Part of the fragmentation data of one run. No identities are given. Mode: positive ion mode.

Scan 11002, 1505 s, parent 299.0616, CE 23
84.9103/18
203.0850/100
226.0795/17
279.9745/17
299.0623/35

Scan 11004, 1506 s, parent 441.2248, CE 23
64.8942/3
202.0895/7
217.7788/3
268.0503/3
441.2248/100

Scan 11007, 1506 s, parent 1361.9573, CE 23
200.0630/47
202.0895/100
228.9627/52
385.9592/59
391.6604/44
466.8789/48
503.9328/54
907.6371/69

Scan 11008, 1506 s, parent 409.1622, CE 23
51.6181/15
53.7105/18
59.2140/15
69.8714/13
79.2592/15
149.2191/16
176.4695/16
200.7789/15
203.0855/100
252.4571/16
409.1616/61

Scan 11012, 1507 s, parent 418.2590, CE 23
51.9949/100
95.9527/94
180.0982/96
216.0316/90

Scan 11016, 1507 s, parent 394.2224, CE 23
181.8609/58
202.0896/100
307.2264/61
343.3311/62

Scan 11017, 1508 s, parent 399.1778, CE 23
71.9367/2
228.9710/4
300.1618/3
394.2547/2
399.1777/100

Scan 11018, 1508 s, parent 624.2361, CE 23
153.9364/75
178.9388/92
224.1552/81
460.7083/91
608.5637/100

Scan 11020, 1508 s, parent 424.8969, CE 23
57.9531/98
163.0774/100
231.8582/92
288.8774/82
316.2885/92
387.0987/87
401.6712/89

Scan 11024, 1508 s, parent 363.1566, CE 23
82.1142/15
82.1174/13
88.9783/13
109.9002/14
228.9695/59
233.0548/25
313.7655/12
358.8561/16
363.1566/100

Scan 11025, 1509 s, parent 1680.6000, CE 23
151.3995/81
304.0571/90
473.1944/92
594.1429/100
808.6559/88
1148.8469/96
1318.8843/94

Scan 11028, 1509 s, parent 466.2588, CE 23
125.0756/53
137.8688/47
221.0966/54
228.9679/100
231.1851/44
293.3265/52
338.8969/50
350.7395/51

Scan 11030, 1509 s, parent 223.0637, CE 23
88.0866/15
121.8386/15
223.0640/100

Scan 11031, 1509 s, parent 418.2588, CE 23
60.0614/36
64.0908/33
88.0440/36
94.9954/36
219.7688/44
228.9573/74
228.9721/100
329.9296/34
346.7273/36

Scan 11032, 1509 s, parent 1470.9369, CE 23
191.8418/89
437.6606/100
631.3888/97
721.1609/87

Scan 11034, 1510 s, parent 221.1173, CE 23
56.9922/4
58.9467/4
60.0629/4
62.8864/5
90.9768/18
103.0691/4
221.1172/100

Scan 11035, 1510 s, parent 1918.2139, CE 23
279.1440/88
317.2632/94
411.3135/89
437.6179/95
507.4036/98
627.2228/100
705.3804/94

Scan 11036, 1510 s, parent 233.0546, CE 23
76.0589/11
83.0413/16
233.0541/100

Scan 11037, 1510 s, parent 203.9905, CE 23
52.0532/12
80.0396/12
103.8779/12
140.0727/13
202.0896/27
203.9907/100

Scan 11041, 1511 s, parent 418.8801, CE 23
64.0063/46
78.0783/50
133.1646/41
150.0771/51
191.9857/48
202.0897/100

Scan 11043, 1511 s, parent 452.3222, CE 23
94.0453/36
110.0702/44
127.9073/37
176.1717/42
228.9743/100
239.8360/39
314.0232/42

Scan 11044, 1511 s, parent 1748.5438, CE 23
175.6619/75
179.3844/75
194.4181/74
197.6606/85
265.1523/84
301.2615/77
979.3323/86
1132.7424/100
1291.4801/84

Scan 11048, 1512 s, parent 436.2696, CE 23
81.0455/93
83.9536/79
88.9782/100
179.1065/71
199.2181/72
295.1144/87
301.8034/79

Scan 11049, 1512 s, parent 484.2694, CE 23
65.9737/32
68.9652/32
75.8812/31
115.9656/34
133.0864/36
168.1610/35
240.9572/34
323.9151/31
484.2765/100

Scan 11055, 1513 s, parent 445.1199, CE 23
53.5088/24
74.3899/22
74.6610/22
80.3822/28
83.1750/24
95.4656/23
100.6913/25
108.4193/23
117.8432/28
131.3710/22
228.9665/100

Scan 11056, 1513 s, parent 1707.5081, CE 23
154.8695/79
190.8640/77
323.9770/84
376.5286/80
1158.0057/87
1220.0957/100
1632.1411/92

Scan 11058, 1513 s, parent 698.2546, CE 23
203.0849/100
302.2774/31
398.4016/28
506.3863/32
546.1401/39
573.8756/30
585.9128/36
640.2076/30

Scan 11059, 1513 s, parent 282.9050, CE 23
137.0753/47
138.0889/48
159.9486/55
202.0898/100
279.1441/49

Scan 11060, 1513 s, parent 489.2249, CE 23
54.9505/6
76.9588/5
185.9553/5
260.7093/5
309.3059/6
388.1078/7
425.0830/5
489.2251/100

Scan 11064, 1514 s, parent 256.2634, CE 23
193.9028/1
204.2525/1
256.2633/100

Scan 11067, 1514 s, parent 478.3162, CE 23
202.0895/100
234.1870/62
341.7466/60
451.9181/66

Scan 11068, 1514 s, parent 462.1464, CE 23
61.7465/93
79.0130/90
128.7179/81
235.2300/95
359.3987/100

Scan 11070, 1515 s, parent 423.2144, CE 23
79.8933/5
131.1569/5
152.8689/5
231.2295/4
281.3099/4
282.6940/5
355.1942/5
423.2141/100

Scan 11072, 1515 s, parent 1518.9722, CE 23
197.7356/73
373.8980/68
468.4605/76
644.7060/72
964.1684/100
1140.9923/83
1175.1729/78

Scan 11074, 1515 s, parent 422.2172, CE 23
119.0764/22
203.0851/100
226.8942/18
311.6897/17
380.3665/20

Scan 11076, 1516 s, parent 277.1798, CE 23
83.8701/8
111.9681/8
148.0392/8
166.8342/7
173.0220/8
202.0896/15
277.1795/100

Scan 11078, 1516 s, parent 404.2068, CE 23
59.0121/48
116.0374/65
116.0520/48
176.8081/61
202.0896/100
276.9208/54
332.0481/51
404.2051/53

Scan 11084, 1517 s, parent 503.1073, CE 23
70.9482/25
109.9731/27
115.1473/31
125.9337/28
171.0620/28
234.1657/31
237.0739/31
281.0501/32
299.0627/100
415.0372/55

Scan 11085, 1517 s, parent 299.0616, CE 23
81.0118/29
151.1667/31
225.1270/50
228.9709/100
232.8748/34
299.0621/55

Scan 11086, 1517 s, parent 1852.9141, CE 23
167.3171/14
202.0778/100
234.9164/14
264.8106/14
371.8743/14

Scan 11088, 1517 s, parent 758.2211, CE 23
88.9785/7
124.1615/5
149.0451/11
202.0781/21
221.0844/13
225.0431/10
239.0959/16
281.0515/33
299.0616/100
338.9149/5
341.0179/11
355.0699/39
359.0291/34
369.1227/5
415.0361/41
429.0892/62
463.7747/5
503.1076/52

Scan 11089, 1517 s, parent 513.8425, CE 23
62.0699/14
62.9575/15
140.9396/14
163.8053/15
192.1404/15
202.0776/100
270.8103/15
321.1369/16
321.9112/15
353.2372/14
368.7488/15
386.7285/18
497.6837/16

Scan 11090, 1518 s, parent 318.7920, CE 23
88.9780/30
92.8845/16
202.0779/100
273.0356/15

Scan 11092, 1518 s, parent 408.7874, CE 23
202.0777/100
304.7296/15
311.0201/16

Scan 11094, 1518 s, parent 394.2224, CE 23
82.0085/18
142.1164/19
202.0779/100
203.0831/23
261.1284/22
336.0582/18

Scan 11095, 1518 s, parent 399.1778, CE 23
113.9276/2
161.8472/3
192.8422/2
202.0778/12
209.1198/2
228.9621/3
228.9751/2
399.1777/100

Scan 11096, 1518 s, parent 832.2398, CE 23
163.8395/11
202.0777/72
221.0845/20
228.9598/11
281.0503/18
299.0622/36
355.0703/100
415.0368/19
429.0912/16
503.1073/10
630.0438/12
682.8718/11

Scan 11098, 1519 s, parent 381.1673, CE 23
85.0091/5
103.9993/5
202.0777/30
306.7326/5
312.1983/4
381.1674/100

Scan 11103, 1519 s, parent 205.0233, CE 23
79.9615/10
83.0300/8
88.9783/12
155.0698/9
202.0777/60
205.0232/100

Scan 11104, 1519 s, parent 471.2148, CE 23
114.0793/15
133.1084/13
135.8664/13
184.0868/13
188.8451/13
194.2489/13
202.0779/100
231.1051/14
471.2148/91

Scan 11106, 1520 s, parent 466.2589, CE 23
50.8584/75
51.4850/100
59.5670/78
60.1437/76
61.9178/87
106.1939/87
117.5830/79
168.5423/85
168.9990/77
318.8269/75

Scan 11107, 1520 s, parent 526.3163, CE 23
67.0196/45
107.0001/45
146.9883/48
158.0688/49
202.0897/100

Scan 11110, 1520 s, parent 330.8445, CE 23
109.0847/83
322.9306/100

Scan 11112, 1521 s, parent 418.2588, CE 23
75.9927/82
111.0258/81
152.1290/100
218.9472/85
250.8534/78
310.7177/90

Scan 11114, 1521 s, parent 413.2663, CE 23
202.0895/70
359.0213/31
394.6931/36
413.2664/100

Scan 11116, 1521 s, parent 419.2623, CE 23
55.0757/86
57.6955/71
61.5573/75
93.1059/76
94.6632/85
107.8396/81
115.5705/100
118.3663/82
150.4961/91
195.6884/75
269.3095/72
317.4679/80

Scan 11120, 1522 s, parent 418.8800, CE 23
62.0554/100
74.0358/78
92.9825/83
110.9453/82
227.1755/83
241.2816/85

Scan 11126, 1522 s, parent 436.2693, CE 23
84.0078/74
94.8771/84
104.0881/75
123.0435/80
182.8733/72
285.1877/69
291.9976/93
361.9427/92
408.4608/100

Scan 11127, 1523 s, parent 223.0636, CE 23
74.9657/20
124.0463/22
125.1620/22
223.0638/100

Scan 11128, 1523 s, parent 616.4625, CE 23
81.8659/76
110.2259/75
143.6036/86
169.0491/86
461.8613/91
498.1338/100

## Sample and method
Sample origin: Homo sapiens
Mass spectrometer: Thermo Orbitrap Exploris 240
Material: cultured fibroblast cells
Treatment: HCMV infection (TB40/E-GFP)
Strain: HFF-hTERT fibroblasts
Time: 72 hours post infection
Sample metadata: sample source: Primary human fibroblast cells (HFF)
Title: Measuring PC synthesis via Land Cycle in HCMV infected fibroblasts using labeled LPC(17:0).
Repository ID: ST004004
